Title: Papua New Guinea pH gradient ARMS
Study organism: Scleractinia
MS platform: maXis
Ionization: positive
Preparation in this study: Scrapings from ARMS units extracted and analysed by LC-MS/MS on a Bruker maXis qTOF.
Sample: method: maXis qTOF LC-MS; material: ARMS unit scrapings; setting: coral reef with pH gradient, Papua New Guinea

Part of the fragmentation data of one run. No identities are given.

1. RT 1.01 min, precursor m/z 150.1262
Ion m/z,Height
93.0727,13
106.0668,14
118.0537,16
118.0688,8
120.0795,20
121.8614,9
134.0978,55
134.1217,15
134.9435,14
135.1035,100
136.1052,16
142.9990,13
150.1298,46

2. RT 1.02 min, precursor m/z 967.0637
Ion m/z,Height
535.0164,5
683.1859,7
739.0693,11
769.8765,12
789.5315,9
791.1820,4
791.4116,4
797.3516,12
828.3585,8
835.0103,14
922.0074,100
922.3387,7
923.0018,27
923.5600,5
924.0065,17
924.5461,4
925.0424,8
927.0227,6
927.4469,5
928.0349,4

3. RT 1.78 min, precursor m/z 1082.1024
Ion m/z,Height
107.9650,11
115.0396,9
117.0709,15
143.0706,14
144.0806,100
145.0771,7
155.0839,6
157.0530,15
158.0572,7
161.1067,89
162.1095,23
162.9941,5
164.1191,13
922.0104,5
944.0001,5
945.0276,9
949.1311,6
974.9199,11
1006.0095,9

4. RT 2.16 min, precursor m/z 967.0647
Ion m/z,Height
800.9082,9
803.8001,7
808.7390,13
817.0402,9
856.8442,6
863.6502,7
918.9584,5
919.5618,13
920.0568,7
922.0115,100
922.2252,8
922.8417,5
923.0044,21
923.0798,12
923.3073,4
923.4403,4
923.9786,9
924.0633,8
924.5958,4

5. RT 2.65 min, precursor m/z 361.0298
Ion m/z,Height
96.0783,9
110.0677,10
119.0505,12
121.0632,6
124.0351,7
139.9244,6
142.9730,8
148.0712,15
152.0554,6
168.9032,7
189.1156,5
190.0857,8
200.8583,9
205.1342,6
210.2335,3
213.9724,7
226.1703,8
226.9913,38
227.1141,6
227.9930,7
228.9907,100
229.9980,21
231.7412,4
234.9301,5
240.1321,8
242.9467,10
248.0826,3
249.1024,7
255.1030,8
260.1885,5
269.0130,10
270.9968,10
294.9906,6
297.0306,7
333.2178,7
338.2317,9

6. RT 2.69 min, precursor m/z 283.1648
Ion m/z,Height
70.9881,8
101.9471,7
109.1011,8
118.9225,8
131.0011,6
134.9413,7
136.0614,11
137.0719,7
148.0720,6
164.0681,13
165.0756,14
166.9330,7
172.9517,9
176.1304,7
178.0889,13
178.1043,8
180.1001,13
182.1528,8
184.0405,7
191.9424,7
194.1055,35
196.1255,8
207.1141,19
207.1458,7
208.1140,14
209.0955,7
209.1265,100
223.1113,7
223.1403,19
224.1496,54
225.1582,11
252.1460,8
253.1144,19
254.0964,7
268.1451,7
283.1638,10

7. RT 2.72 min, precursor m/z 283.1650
Ion m/z,Height
107.0261,14
107.0488,14
116.0792,14
121.0500,13
129.0676,13
130.9988,14
136.0694,11
138.9820,13
152.0627,14
152.1413,13
165.0802,22
170.9552,12
178.0583,11
178.0863,14
180.0636,11
180.9112,13
181.1093,11
192.0139,12
192.0801,18
193.1020,15
194.1012,31
196.1198,12
205.0030,13
207.0798,12
208.1266,12
209.1307,100
210.1186,12
210.1382,12
214.9807,12
223.1039,15
223.1445,12
224.1516,34
235.1070,13
253.1146,14
258.0963,12
283.1622,12

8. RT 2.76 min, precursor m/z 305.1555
Ion m/z,Height
111.0449,12
115.0737,12
119.0461,12
120.0809,12
124.0904,15
125.9663,12
129.0675,14
132.0784,17
135.0314,12
136.0462,18
142.9443,17
142.9657,14
150.0667,13
154.0990,13
156.0742,14
162.9203,12
164.0820,12
175.0280,15
176.9394,12
183.1128,16
185.1111,21
201.0500,14
206.1272,12
209.1383,17
211.1375,16
214.0829,17
226.9400,15
235.0887,12
242.9187,13
253.0567,13
259.9059,14
266.1254,18
271.1749,12
273.0494,16
280.9390,19
305.1587,100

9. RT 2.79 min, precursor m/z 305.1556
Ion m/z,Height
92.0561,5
95.8735,6
107.0487,5
110.0719,5
115.0822,11
120.0798,6
129.0178,5
129.1060,7
136.0810,5
142.0724,9
142.9991,6
145.0411,5
147.0662,6
154.0175,6
155.0144,6
156.0444,5
156.0842,6
159.0796,6
171.0098,5
183.0993,5
195.0091,6
195.0705,6
197.1580,6
198.0896,6
204.0211,5
216.0530,6
225.1746,6
232.9090,5
241.2404,7
243.0242,6
253.1201,5
254.1470,5
263.0468,5
280.0058,5
284.1169,6
305.1545,100

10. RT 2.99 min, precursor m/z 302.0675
Ion m/z,Height
110.0698,8
111.0533,8
112.1152,9
117.0720,10
121.1004,9
126.0649,8
129.1083,7
129.1379,15
130.0462,8
132.1059,8
145.0196,8
146.9312,7
149.0471,9
150.0879,8
151.0363,10
155.1156,10
159.0721,7
159.9647,9
160.0475,8
163.0703,8
171.9384,56
173.9371,100
183.0591,8
200.9597,15
202.9624,34
208.0491,8
209.0780,8
214.0132,8
214.9313,9
228.9946,26
230.0006,11
230.9931,44
232.0003,8
242.9220,9
243.0244,9
244.1769,11

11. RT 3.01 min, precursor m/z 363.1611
Ion m/z,Height
101.0709,13
120.0820,11
131.1303,15
132.0327,10
136.0718,11
141.0946,10
157.0380,12
176.0327,12
211.1377,10
214.1238,11
217.0459,11
237.0704,11
261.0367,12
262.0312,11
268.9772,13
270.7099,12
282.1113,11
288.1028,11
288.1906,11
290.0891,15
300.1678,10
303.9969,12
305.1559,16
308.1017,13
308.9791,13
317.7477,13
318.1025,12
320.0992,11
322.0904,11
327.1642,11
335.0040,11
338.0452,12
341.2324,11
352.1488,11
361.2144,14
363.1608,100

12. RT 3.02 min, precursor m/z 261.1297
Ion m/z,Height
103.0536,35
107.0859,13
110.0615,15
111.0491,13
116.0699,47
119.0762,19
120.0814,100
121.0819,14
121.9890,12
126.0111,15
136.0416,15
139.0431,13
142.0227,11
145.0124,14
146.1650,13
147.0397,52
147.0976,12
148.0598,15
151.9990,12
155.0616,12
157.0691,12
165.0663,19
168.1385,13
173.0485,13
175.9667,14
182.9164,12
185.0730,16
186.9543,17
198.1345,13
204.0553,17
208.0031,15
214.1529,18
233.0124,16
233.0336,17
246.9116,11
257.0775,15

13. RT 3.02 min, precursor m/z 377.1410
Ion m/z,Height
114.0711,11
120.0818,9
125.0656,11
126.0222,9
129.0518,9
131.0831,10
137.0648,10
158.0046,9
175.1150,9
185.0868,11
187.1040,9
189.0499,13
199.9793,10
201.1264,9
214.1587,16
217.0957,9
227.0421,11
233.0093,11
236.1505,9
238.0273,11
241.0736,10
244.0896,9
244.1611,9
253.0284,10
253.1645,9
261.1252,14
275.2078,10
276.8743,10
319.1336,100
320.1391,10
331.1439,12
334.1266,10
343.2352,11
352.9110,10
371.0465,9
377.1397,71

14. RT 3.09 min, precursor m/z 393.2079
Ion m/z,Height
98.0961,7
103.0512,7
109.0665,7
129.0745,8
130.1030,6
137.0512,6
138.0850,6
156.1192,7
162.0935,6
167.0797,6
181.0721,6
183.1454,7
184.0703,7
186.0385,7
188.1072,9
191.0282,7
201.1246,14
204.0356,8
235.0674,6
252.1145,6
255.1127,7
258.0711,6
259.9063,7
266.1038,7
272.1757,6
284.9263,7
286.1706,7
295.0456,7
298.1199,7
311.1099,7
316.1464,6
321.1127,8
327.1467,7
353.0234,6
377.1711,7
393.2082,100

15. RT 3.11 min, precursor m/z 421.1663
Ion m/z,Height
113.0970,10
130.1076,6
136.0756,9
139.0479,7
151.0658,7
154.1586,7
155.0643,6
161.0690,6
170.0511,7
179.0452,6
183.1535,6
195.1097,6
212.0904,7
214.0920,7
215.1387,6
227.1059,6
243.0494,7
252.0925,6
253.1616,6
274.0966,7
276.1466,7
285.1205,7
287.1479,7
288.1976,7
295.1003,6
305.1521,9
326.1430,7
332.2090,6
336.0834,9
348.1310,6
363.1638,63
364.1745,8
375.1589,7
377.1558,6
403.1080,6
421.1678,100

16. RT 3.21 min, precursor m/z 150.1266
Ion m/z,Height
106.0689,9
108.9099,5
115.0588,9
116.0514,6
118.0699,10
119.0723,5
120.0799,17
121.0807,8
133.8247,6
134.0956,60
134.1449,4
134.8650,5
135.1038,100
135.1332,9
136.1047,16
136.9501,5

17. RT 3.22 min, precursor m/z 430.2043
Ion m/z,Height
101.9531,18
123.0419,26
127.0363,19
129.1014,20
137.0742,23
187.1067,19
196.1199,20
197.1123,22
201.1264,19
202.0447,22
213.1319,18
215.1297,20
217.9234,20
218.0909,20
221.0961,20
241.0922,17
245.1791,17
249.1212,21
255.0836,18
261.1910,20
264.1229,21
267.1297,17
268.0380,21
273.0397,22
294.1041,22
297.0931,19
312.1801,54
312.9060,18
313.1841,33
319.0544,27
325.8587,24
358.1608,24
370.1079,19
412.0955,19
421.1826,18
430.2058,100

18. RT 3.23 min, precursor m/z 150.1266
Ion m/z,Height
91.0527,7
94.0662,7
97.9700,7
101.9492,5
102.0456,5
104.9040,5
108.9059,4
119.0767,6
120.0811,16
121.0865,7
122.0969,5
130.0659,8
131.0924,5
134.0973,49
135.1034,100
136.1109,28
150.1297,9

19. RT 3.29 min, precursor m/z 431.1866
Ion m/z,Height
103.0512,13
106.0484,13
107.0530,11
107.8430,12
116.0686,11
120.0801,20
128.1063,13
129.1016,16
132.1036,12
136.0742,13
140.9551,13
142.1224,11
152.0506,12
167.0822,10
170.0484,12
171.1167,10
201.1252,10
203.0276,10
207.1487,14
212.1511,12
219.1356,11
222.9347,11
227.0891,100
228.0907,30
229.1507,12
242.0047,11
245.1917,11
263.1578,11
267.0712,12
285.1110,12
292.1979,12
357.9049,12
378.4630,12
392.1877,11
394.0686,12
429.2633,11

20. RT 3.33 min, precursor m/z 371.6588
Ion m/z,Height
107.0488,11
122.0595,100
123.0618,21
128.0724,10
132.0809,25
136.0752,11
148.0429,13
169.0869,10
178.0903,10
181.0678,10
197.1329,10
198.9955,10
202.0758,11
207.0770,10
208.0318,12
215.1380,19
219.9258,12
229.1340,10
232.1200,10
243.1334,10
251.0915,10
269.1208,15
286.1266,11
289.1508,11
293.1409,18
298.8898,14
302.1461,17
308.9091,12
315.1313,12
326.0958,11
329.6779,13
330.1876,11
332.1143,14
339.2280,10
349.6993,11
361.6948,11

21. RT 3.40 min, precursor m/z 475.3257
Ion m/z,Height
104.1063,9
106.0525,12
109.0637,9
120.0754,8
123.0816,9
163.0677,8
169.0532,11
170.0431,10
177.1301,7
187.1441,7
201.1207,8
207.0827,11
220.9363,9
229.1155,9
235.1834,10
249.0270,8
259.1878,9
262.9340,8
277.0714,7
280.1257,7
289.1169,8
298.9758,8
300.1263,8
300.1573,9
303.0329,8
332.1070,9
344.1748,8
354.9627,10
359.2614,7
367.0207,8
368.0776,9
374.1735,7
388.1685,9
399.0143,11
424.1776,8
475.3258,100

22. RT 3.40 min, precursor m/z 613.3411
Ion m/z,Height
107.9629,17
162.0198,18
183.0833,18
213.1260,16
223.1456,16
229.1538,16
230.1020,15
241.1261,14
241.1571,20
254.0963,17
255.1347,17
279.1706,16
290.0517,20
318.0278,19
336.2180,15
347.0433,15
350.1125,24
354.2394,16
363.1952,15
403.9510,16
425.3220,18
429.7250,20
431.0049,17
438.4740,20
447.1933,16
477.2732,16
479.1751,18
519.1353,16
535.0647,16
538.8951,18
543.3209,20
568.1898,15
575.1131,16
580.8401,17
597.2914,16
613.3394,100

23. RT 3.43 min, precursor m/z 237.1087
Ion m/z,Height
98.0546,9
101.9491,8
114.9159,9
115.0567,12
117.0630,12
119.9600,11
120.0755,5
128.0595,10
134.0251,12
135.0315,10
136.0834,5
139.9951,9
142.0634,22
142.9992,10
143.0726,100
143.1254,5
151.0021,8
152.9599,10
160.9173,9
160.9956,11
163.0551,7
165.0766,10
169.0197,9
170.0977,10
175.0229,5
177.0799,9
178.0213,11
179.9223,8
191.0308,8
193.0220,9
193.0773,10
195.0762,10
207.0341,12
221.9903,30
223.0000,9
225.1270,11

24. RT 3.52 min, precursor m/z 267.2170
Ion m/z,Height
103.0594,12
107.0510,11
110.9717,10
111.0703,19
120.0756,9
126.1038,100
127.1329,19
127.1509,8
127.9195,12
129.0723,11
136.0859,14
139.0409,13
141.1089,11
143.1231,13
145.9439,14
151.0120,14
152.0824,18
155.1263,17
159.0422,14
163.1061,14
163.9612,16
167.0283,15
184.9490,11
188.9982,14
190.9925,11
208.0292,15
208.1670,12
211.0281,11
212.9869,20
225.9761,11
229.0861,16
233.0856,11
237.1779,15
241.1080,11
244.1988,10
267.2188,47

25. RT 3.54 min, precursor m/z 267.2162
Ion m/z,Height
106.0505,14
109.0014,19
111.0094,23
113.9813,11
117.0678,11
118.0409,13
118.8726,12
119.0854,18
126.1021,100
127.1084,11
128.0591,8
128.1266,7
130.0690,13
132.0351,16
133.0615,10
134.9044,14
146.0593,16
147.0302,16
148.0890,13
152.0801,10
160.1181,17
162.9942,14
174.9729,10
175.0072,11
178.0851,12
179.9304,15
182.9892,12
183.0778,14
192.0362,13
202.9568,18
205.2569,5
207.0371,16
215.0861,12
219.0385,6
260.0346,17
267.2139,29

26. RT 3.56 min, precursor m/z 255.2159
Ion m/z,Height
91.0641,16
95.0874,19
97.0805,19
97.1019,34
98.0606,15
98.0941,15
107.0838,19
110.0949,22
111.0926,33
112.0984,18
113.1054,18
114.1025,100
120.0821,15
125.0945,89
126.0994,17
127.9982,16
128.1200,18
130.1199,19
137.0253,17
140.1105,17
143.1158,16
147.0555,16
154.1234,37
158.0197,20
158.9317,15
172.9491,16
185.0923,21
187.0333,19
195.1848,64
196.1692,52
197.1723,27
198.1839,18
200.0300,16
200.9289,18
214.9547,15
238.1943,24

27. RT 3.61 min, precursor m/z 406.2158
Ion m/z,Height
159.0397,21
170.0564,24
194.1042,41
195.1015,18
202.1299,21
208.1412,18
211.1408,18
214.9670,41
216.9702,23
219.1093,24
225.9791,23
249.9390,23
252.0799,18
270.0721,18
284.1778,31
288.9144,19
289.0531,19
289.1060,19
293.0595,21
293.1550,19
294.0348,20
298.0926,19
300.1957,20
322.1122,18
323.7430,19
335.0555,20
348.0754,22
351.1490,19
357.0850,23
371.4420,22
372.2019,19
383.6926,17
386.2033,20
399.2614,24
404.2111,20
406.2153,100

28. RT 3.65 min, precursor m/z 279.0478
Ion m/z,Height
94.0677,4
112.9150,4
136.9917,3
140.0046,3
141.0733,4
143.0721,4
148.1059,3
154.0646,5
166.9408,3
169.0818,4
170.0832,21
171.0899,7
175.9509,3
185.1082,7
188.9133,3
195.9684,3
207.9743,34
208.9821,5
209.9738,31
212.9390,4
215.0802,3
220.9842,15
221.9890,7
222.9804,6
223.9850,4
224.9985,3
230.9876,3
235.9829,5
249.0036,6
250.9976,6
263.0183,8
264.0248,100
265.0246,24
266.0229,67
266.0705,6
267.0260,9

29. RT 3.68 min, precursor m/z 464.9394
Ion m/z,Height
114.0652,26
115.0866,17
122.0572,17
130.0622,18
137.0929,16
161.1017,20
163.0373,19
168.1437,22
190.0803,20
201.1208,17
207.9802,38
222.9822,17
237.9925,22
264.9720,27
269.0327,21
269.0654,17
299.1309,18
323.8716,19
349.8699,98
351.8620,72
352.8645,17
362.9003,86
363.9049,18
364.8966,67
387.9041,25
391.8763,86
392.8707,25
393.8775,48
394.8748,17
398.6687,17
401.9115,18
410.9135,18
420.9380,21
435.8973,17
447.9120,19
464.9423,100

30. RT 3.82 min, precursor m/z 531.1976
Ion m/z,Height
120.0768,15
127.1194,16
130.0622,15
171.1194,13
199.1698,15
207.1140,15
211.0685,13
239.0634,14
242.1195,14
251.0571,13
267.1429,13
284.9297,13
295.1447,18
298.0993,23
306.0478,12
307.0548,12
314.1115,15
325.0082,14
360.9235,12
371.2885,16
389.2637,16
392.8727,15
393.2317,16
412.8882,16
430.2025,15
430.9103,13
431.1086,14
438.1161,14
448.1631,40
459.1834,16
474.1615,13
513.1838,14
514.1735,15
522.1921,13
529.2329,13
531.1979,100

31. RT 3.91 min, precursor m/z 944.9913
Ion m/z,Height
136.0603,73
207.1288,63
246.9932,66
313.9951,88
339.1295,76
339.1735,60
341.1225,48
369.0868,51
380.0717,75
479.2367,73
487.9942,100
490.9310,52
536.0353,63
597.7836,34
629.2106,57
674.0886,93
692.5930,27
721.3459,54
726.3414,67
736.9677,58
738.0324,76
741.4316,51
747.7418,73
750.9070,96
759.0821,42
764.3715,58
790.2434,66
799.2593,24
801.6411,91
832.7075,30
859.3282,31
869.4857,48
871.7465,51
883.7449,66
905.6985,66
942.2531,45

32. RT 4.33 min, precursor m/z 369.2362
Ion m/z,Height
102.9299,18
107.0508,16
107.0652,22
108.0890,17
110.0719,22
122.0835,20
123.1148,16
132.0784,16
141.0212,21
141.0519,17
160.1079,16
174.0894,19
174.9622,16
179.1488,18
207.1830,100
211.0971,17
213.0389,18
233.0731,19
238.2299,22
262.1761,17
266.0768,19
282.0610,21
282.1312,21
283.1148,16
297.0930,22
305.9674,18
313.1897,21
321.2015,17
322.3332,16
326.2108,18
330.0972,17
331.1792,15
344.3384,16
345.0550,20
345.2142,17
348.1159,23

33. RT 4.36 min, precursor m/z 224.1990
Ion m/z,Height
93.9753,26
97.9934,28
101.9482,36
109.0677,26
111.9589,31
112.9762,25
116.9664,25
121.1003,20
123.1213,22
135.1169,29
139.0054,27
143.9549,20
146.0446,27
147.0830,24
152.9941,20
153.1271,26
154.1409,24
158.0745,30
160.1103,24
160.9907,28
161.1267,20
169.0349,25
176.9817,21
178.0768,21
179.0020,28
181.1012,24
192.1131,30
193.0327,22
194.1862,21
202.9961,20
208.2001,22
209.1974,24
210.1771,29
211.1692,24
222.2277,25
224.1992,100

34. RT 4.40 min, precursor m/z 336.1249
Ion m/z,Height
105.0703,18
117.0720,18
119.0874,31
120.0124,17
121.0632,17
121.1048,24
128.0004,18
128.0590,20
131.0034,18
135.0777,17
138.0186,30
145.1011,17
146.9987,19
157.1015,41
158.1098,17
164.0384,37
168.0919,58
170.1031,31
170.9267,19
182.0937,18
183.1152,100
185.1277,18
186.1360,17
194.0519,19
197.1313,19
198.9366,17
211.1187,25
238.1348,19
244.0617,18
255.1507,19
289.1407,20
306.2391,18
308.1326,97
310.1287,17
312.1918,20
319.1185,23

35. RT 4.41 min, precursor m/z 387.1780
Ion m/z,Height
113.0737,8
130.0485,9
131.0011,9
142.1200,9
143.0732,28
145.0508,8
153.0706,10
155.0691,9
161.0966,7
162.0883,9
173.0800,12
179.0797,8
195.0595,8
195.9973,8
196.8899,8
201.0558,11
218.0762,8
220.9778,8
221.9896,100
222.9967,9
223.9980,12
234.0495,8
239.1001,18
243.0523,10
245.0378,10
254.0583,8
265.0650,9
271.1882,10
274.8811,8
296.0992,8
306.8977,10
322.0618,8
328.1981,11
371.1693,8
385.2218,9
387.1792,16

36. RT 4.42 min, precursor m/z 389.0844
Ion m/z,Height
113.0568,7
121.0662,59
122.0695,15
132.0739,9
143.0728,43
144.0776,13
150.0900,11
151.0975,7
160.0677,7
162.0913,20
174.0527,8
179.0771,8
207.0632,14
219.1003,8
220.9897,9
221.0962,9
221.9904,89
222.9943,24
223.9892,100
224.9938,16
227.0524,8
244.1613,7
249.0114,10
256.0990,19
273.1044,9
282.8874,7
291.1171,7
302.0569,8
305.1501,8
310.9133,7
327.0131,9
342.0528,8
374.0724,14
375.0327,8
387.2371,8
387.2714,8

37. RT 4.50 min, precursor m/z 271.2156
Ion m/z,Height
105.0731,16
107.0653,14
109.0715,16
115.0738,12
116.0279,22
121.0654,16
121.0983,17
122.0836,13
122.1034,15
123.1170,15
124.0418,13
135.0917,59
136.0997,59
136.1322,20
143.0772,17
151.1219,16
157.0256,13
162.1137,18
163.1212,16
164.0477,14
164.1293,16
173.0093,14
177.1305,14
179.0797,12
183.1130,14
186.1117,13
187.1204,14
187.1394,19
203.1552,13
213.1378,14
221.0399,13
230.0508,16
254.1821,14
260.2047,13
269.2004,17
271.2161,100

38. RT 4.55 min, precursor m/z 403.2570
Ion m/z,Height
108.0436,17
129.1061,18
149.0618,16
162.0909,16
169.0456,17
173.0434,17
180.1420,22
186.0955,19
191.0887,17
206.1446,17
207.1115,17
208.1008,22
211.0655,17
223.0388,17
227.1712,17
231.1389,19
233.0657,19
233.1189,17
235.0341,19
251.0665,22
254.1822,20
265.1753,17
278.1476,19
284.0870,20
304.1914,17
315.0503,17
325.0995,21
332.1110,17
342.2517,17
343.2094,17
361.2562,33
366.8724,17
385.1415,35
386.1240,27
401.2746,19
403.2578,100

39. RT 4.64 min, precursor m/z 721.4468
Ion m/z,Height
107.0531,23
149.0618,18
158.9594,25
285.0877,20
321.1128,14
322.2551,14
326.1574,15
330.1736,17
335.1736,19
369.2206,15
387.2012,17
391.1390,21
391.1666,17
393.1450,18
419.1720,17
419.2168,15
426.2055,22
455.2285,20
469.3506,18
483.2796,16
505.1878,17
510.5653,16
540.2411,15
545.1649,15
551.2457,15
556.9986,15
558.3757,18
562.1725,14
569.0734,23
571.8969,15
587.3776,17
636.1940,18
638.1029,22
645.1149,15
687.3134,14
721.4560,100

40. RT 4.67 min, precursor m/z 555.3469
Ion m/z,Height
107.0510,7
115.0824,10
120.0821,9
147.1050,8
157.1048,13
161.0967,9
184.0731,10
200.1399,8
267.1690,13
267.9568,9
277.0501,7
300.2025,9
301.2275,8
306.0687,7
324.9723,7
325.1517,7
339.1258,7
339.1771,7
351.0855,8
362.1230,7
366.2171,7
392.2852,7
407.2621,9
411.0220,8
449.3217,8
459.3710,8
465.2381,7
480.8631,7
490.2741,7
496.3209,8
497.3145,8
524.3318,9
538.3353,8
552.3021,8
553.2847,9
555.3510,100
